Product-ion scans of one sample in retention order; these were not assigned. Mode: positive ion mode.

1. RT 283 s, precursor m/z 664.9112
73.032 10
80.058 11
87.047 10
89.063 52
102.071 25
124.085 37
131.073 7
133.090 100
144.081 26
146.098 22
155.104 11
166.095 22
168.112 8
175.101 7
177.118 56
188.109 16
210.123 8
221.145 14

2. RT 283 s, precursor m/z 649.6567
73.032 15
80.058 14
87.047 12
89.063 60
102.071 27
124.084 35
133.090 100
134.093 8
144.081 30
146.098 25
155.104 12
166.095 21
177.117 50
188.110 12
210.123 7
221.144 16
569.334 8
613.364 7

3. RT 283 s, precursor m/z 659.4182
73.032 7
80.058 10
87.047 10
89.063 51
102.071 30
124.084 37
133.089 100
144.081 24
146.098 20
155.104 9
166.095 20
168.112 8
177.118 49
188.108 13
221.145 15
569.332 7
613.365 8
657.387 9

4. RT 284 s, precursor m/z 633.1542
58.046 10
73.032 13
80.058 21
87.047 17
89.063 62
102.071 47
124.084 50
133.089 100
134.094 9
144.081 19
146.098 21
155.102 12
166.096 26
168.111 10
177.118 49
188.110 13
221.146 15
631.618 11

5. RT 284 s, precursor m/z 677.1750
73.031 12
80.057 13
87.047 12
89.062 53
102.070 34
124.084 42
131.072 5
133.089 100
134.092 5
144.080 14
146.096 20
155.103 15
166.093 11
168.110 6
177.116 43
188.108 6
221.143 11
675.638 4

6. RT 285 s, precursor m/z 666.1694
73.031 10
80.057 13
87.046 10
89.062 44
102.070 33
111.076 5
124.083 41
131.074 7
133.088 100
134.092 6
144.079 13
146.097 24
155.102 17
166.094 8
168.110 6
177.116 44
188.108 5
221.143 10

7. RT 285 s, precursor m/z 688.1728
73.031 9
80.057 12
87.047 11
89.062 47
102.070 34
124.083 42
131.073 7
133.088 100
134.092 7
144.080 16
146.097 24
155.102 14
166.094 11
168.111 10
175.098 7
177.116 53
188.107 9
221.143 12

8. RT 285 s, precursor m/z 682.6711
73.031 7
80.057 11
87.047 8
89.062 44
102.070 29
117.093 6
124.083 32
131.072 6
133.089 100
144.080 28
146.098 22
155.102 11
166.094 19
168.110 8
177.116 48
188.108 11
210.121 6
221.142 12

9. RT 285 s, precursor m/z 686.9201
58.046 6
73.031 9
80.057 13
87.047 11
89.062 50
102.070 34
111.075 6
124.083 35
131.072 7
133.089 100
134.092 6
144.080 12
146.097 22
155.102 13
166.093 7
168.110 9
177.116 45
221.143 10

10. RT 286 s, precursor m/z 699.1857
73.031 10
80.057 12
87.046 12
89.062 53
102.069 35
117.093 5
124.083 38
131.072 7
133.088 100
134.091 6
144.079 11
146.096 23
155.102 15
166.093 9
168.110 7
177.115 44
188.107 6
221.141 11

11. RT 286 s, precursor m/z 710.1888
73.031 9
80.057 11
87.046 9
89.062 47
102.069 27
124.083 40
131.071 6
133.088 100
134.091 6
144.079 13
146.096 23
155.102 14
166.093 11
168.110 7
175.098 5
177.115 48
188.106 7
221.142 13

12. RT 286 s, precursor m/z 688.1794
73.031 11
80.056 12
87.046 12
89.062 49
102.069 32
117.094 5
124.083 42
131.070 5
133.088 100
134.092 8
144.078 9
146.096 24
155.102 11
166.093 10
168.109 6
177.115 47
188.108 6
221.141 8

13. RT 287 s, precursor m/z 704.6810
73.031 10
80.057 10
87.045 10
89.062 46
102.069 27
124.083 35
133.088 100
134.092 8
144.079 31
146.097 24
155.101 10
166.093 25
168.110 8
175.098 7
177.115 56
188.106 13
210.119 8
221.142 13

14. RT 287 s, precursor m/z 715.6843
73.031 7
80.057 9
87.046 10
89.062 49
102.069 32
124.083 37
131.071 7
133.088 100
144.078 26
146.096 22
155.102 9
166.092 19
168.110 10
175.096 6
177.115 48
188.106 12
210.120 7
221.142 19

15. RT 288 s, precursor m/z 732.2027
73.031 10
80.056 13
87.046 12
89.061 55
102.069 33
124.082 40
131.071 7
133.088 100
134.091 7
144.079 13
146.096 26
155.101 16
166.093 9
168.108 8
175.098 6
177.115 48
188.106 6
221.142 12

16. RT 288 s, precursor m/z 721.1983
73.031 10
80.057 13
87.046 12
89.061 45
102.069 33
117.092 6
124.082 44
131.071 7
133.087 100
134.092 7
144.079 11
146.096 26
155.102 17
166.092 8
168.110 7
175.098 6
177.115 45
221.141 11

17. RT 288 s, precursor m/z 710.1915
73.031 9
80.057 15
87.045 12
89.061 50
102.069 30
124.082 39
131.072 9
133.087 100
134.091 8
144.078 9
146.095 27
155.101 12
166.094 9
168.111 6
177.114 40
190.120 4
221.141 12
708.656 5

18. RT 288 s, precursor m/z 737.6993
73.031 8
80.056 11
87.046 9
89.061 48
102.069 27
117.093 8
124.082 35
133.088 100
144.079 22
146.096 24
155.101 12
166.092 19
168.109 10
175.097 7
177.115 54
188.105 11
210.119 7
221.141 17

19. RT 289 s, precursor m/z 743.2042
73.030 8
80.056 10
87.046 10
89.062 45
102.069 31
117.093 6
124.082 38
131.072 6
133.087 100
134.091 6
144.078 10
146.096 25
155.101 16
166.092 9
168.109 8
175.097 6
177.115 45
221.141 11

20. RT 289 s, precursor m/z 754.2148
73.030 9
80.056 11
87.046 12
89.061 48
102.069 33
117.092 6
124.082 41
131.071 6
133.087 100
134.091 7
144.078 10
146.095 25
155.100 13
166.092 7
168.109 8
175.098 6
177.114 45
221.141 10

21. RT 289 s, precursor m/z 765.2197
73.030 9
80.056 11
87.046 10
89.061 44
102.069 31
117.092 6
124.082 43
131.070 6
133.087 100
134.090 7
144.078 12
146.095 24
155.100 17
166.092 9
168.108 9
177.114 48
199.127 6
221.141 13

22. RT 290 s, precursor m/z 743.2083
73.030 9
80.056 10
87.045 9
89.061 48
102.069 39
117.091 6
124.082 44
131.071 7
133.088 100
134.091 7
144.079 9
146.095 18
155.101 16
166.091 7
168.109 8
177.114 46
178.118 6
221.141 11

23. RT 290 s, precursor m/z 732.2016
73.031 10
80.057 11
87.045 11
89.061 54
102.068 41
117.093 8
124.082 45
131.071 10
133.087 100
144.078 10
146.095 33
155.099 13
166.091 8
168.107 10
175.096 9
177.113 55
188.105 8
221.140 11

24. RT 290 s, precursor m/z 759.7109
73.030 7
80.057 9
87.045 11
89.062 45
102.069 32
117.092 7
124.082 42
131.071 7
133.087 100
144.078 16
146.095 22
155.101 14
166.092 16
168.109 10
175.096 6
177.114 44
188.104 8
221.140 12

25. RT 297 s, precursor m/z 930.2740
80.052 7
87.041 9
89.057 41
102.064 20
124.076 31
131.065 7
133.081 100
134.083 7
144.072 12
146.088 25
155.093 14
166.084 15
168.100 12
175.088 8
177.105 56
188.097 9
199.118 9
221.129 16

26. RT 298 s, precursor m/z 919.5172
80.052 9
87.041 10
89.057 44
102.064 23
117.086 10
124.076 33
131.065 8
133.081 100
144.071 12
146.089 26
155.093 14
166.083 12
168.101 12
175.089 7
177.105 52
188.096 10
199.118 8
221.130 15

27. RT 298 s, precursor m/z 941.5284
87.042 10
89.057 35
102.064 21
117.087 7
124.076 28
131.065 8
133.081 100
134.084 6
144.071 16
146.088 26
155.093 10
166.084 14
168.100 9
175.088 9
177.105 51
188.096 10
210.108 5
221.130 18

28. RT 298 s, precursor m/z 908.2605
80.052 8
87.041 7
89.057 43
102.064 28
124.076 39
131.064 7
133.080 100
144.073 10
146.088 33
155.093 19
166.083 12
168.100 9
175.086 9
177.105 56
188.097 15
199.117 9
221.129 19
265.153 7

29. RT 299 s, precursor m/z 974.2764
87.040 9
89.055 44
102.062 19
117.085 8
124.073 30
131.062 8
133.078 100
144.068 17
146.085 19
155.090 11
166.081 18
168.097 11
175.085 8
177.102 54
188.092 13
199.113 7
210.104 8
221.125 17

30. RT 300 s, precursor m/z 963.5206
87.039 9
89.055 34
102.062 19
117.085 11
124.073 36
131.060 8
133.078 100
144.069 17
146.085 25
155.090 13
166.080 14
168.096 11
175.083 9
177.102 61
188.093 12
190.109 7
199.113 8
221.126 19

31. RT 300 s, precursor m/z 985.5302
87.039 12
89.055 35
102.062 18
117.083 9
124.074 28
131.062 11
133.078 100
144.068 22
146.086 23
155.090 16
166.080 17
168.097 13
175.084 9
177.102 73
188.092 11
210.105 9
221.126 18
984.010 8

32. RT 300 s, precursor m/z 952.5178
87.039 8
89.055 41
102.062 25
124.074 27
133.078 100
144.068 22
146.086 24
155.091 15
166.081 17
168.097 15
175.083 14
177.101 49
188.093 22
210.105 12
221.127 18
232.114 10
950.736 9
950.980 10

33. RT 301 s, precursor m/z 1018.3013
87.041 10
89.056 39
102.063 14
124.074 29
133.079 100
144.069 30
146.085 25
155.091 14
166.082 28
168.098 13
175.086 13
177.103 64
178.107 10
188.094 21
210.106 11
221.127 26
232.118 14
1016.775 11

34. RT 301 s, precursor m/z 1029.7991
89.055 27
102.062 13
117.087 10
124.074 20
133.079 100
144.069 25
146.087 19
155.091 13
166.081 32
175.085 12
177.103 57
188.094 18
210.107 9
221.127 18
254.132 10
265.152 9
1028.286 15
1029.788 37

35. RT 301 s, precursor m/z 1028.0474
87.040 19
89.056 41
102.062 18
113.054 8
124.074 24
131.063 8
133.079 100
144.069 21
146.087 23
155.092 12
166.083 29
168.099 9
177.104 67
188.093 22
199.115 10
210.108 13
221.127 21
1028.058 9

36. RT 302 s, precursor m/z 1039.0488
87.041 9
89.056 30
102.063 13
124.075 18
133.079 100
134.083 9
144.069 32
146.087 20
155.092 14
166.082 25
168.099 19
175.085 9
177.104 54
188.095 26
210.105 17
221.126 19
232.118 9
254.129 9

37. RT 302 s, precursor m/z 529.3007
58.042 22
73.027 52
80.052 24
87.041 19
89.056 94
102.063 59
117.087 8
124.075 42
133.080 100
137.057 15
139.044 10
144.069 10
146.086 16
152.052 11
174.063 9
177.104 40
196.077 13
437.220 9

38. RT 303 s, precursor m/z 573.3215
73.027 24
80.052 18
87.041 14
89.056 67
102.063 42
124.075 47
133.080 100
134.082 8
144.071 14
146.087 26
155.092 10
166.081 12
174.065 9
177.105 42
188.094 8
196.078 8
221.129 9
569.292 8

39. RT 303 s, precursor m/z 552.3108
73.027 35
80.052 19
87.040 16
89.056 66
102.064 38
111.069 10
124.075 47
131.062 10
133.079 100
137.057 10
144.070 13
146.087 26
152.052 11
166.082 9
174.066 11
177.104 50
196.076 11
221.128 13

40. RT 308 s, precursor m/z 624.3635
133.084 3
393.966 2
455.981 2
475.988 3
477.982 4
539.999 12
558.009 4
622.020 100

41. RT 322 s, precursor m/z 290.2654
74.061 5
88.075 25
118.083 6
242.245 100
243.250 12
272.253 7
290.263 36

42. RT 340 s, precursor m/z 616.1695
89.059 2
124.076 2
133.084 2
144.073 3
232.128 2
393.963 4
413.969 2
455.982 2
477.984 5
498.144 3
540.000 9
555.160 3
557.157 39
558.012 7
558.161 17
559.166 2
614.170 7
616.169 100

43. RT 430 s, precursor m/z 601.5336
121.101 9
125.095 9
135.114 14
149.129 10
153.126 11
157.120 8
163.145 10
167.140 13
177.159 9
181.157 12
195.171 11
227.197 8
247.240 45
248.245 12
265.250 93
266.252 20
283.260 100
284.267 17

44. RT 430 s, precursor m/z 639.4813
321.208 9
339.217 65
340.224 13
341.227 4
357.149 2
357.228 100
358.230 21
359.226 3
375.238 40
376.242 8
639.479 19

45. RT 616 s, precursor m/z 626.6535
190.900 4
393.967 4
394.969 3
415.976 3
416.969 5
476.992 6
477.985 3
478.998 5
479.992 3
540.000 4
541.006 17
542.011 5
559.022 6
560.019 4
622.029 4
623.029 100
624.032 74
625.035 8

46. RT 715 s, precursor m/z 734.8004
90.977 10
158.963 42
226.951 100
294.940 13
317.871 5

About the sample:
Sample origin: Homo sapiens
Acquired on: impact
Study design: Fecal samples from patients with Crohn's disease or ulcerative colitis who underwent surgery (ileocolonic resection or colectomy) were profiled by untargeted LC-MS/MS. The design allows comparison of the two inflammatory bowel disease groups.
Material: feces
Treatment: surgery (ileocolonic resection or colectomy)
Clinical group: Crohn's disease
Dataset: SEED Grants - IBD Fecal
Repository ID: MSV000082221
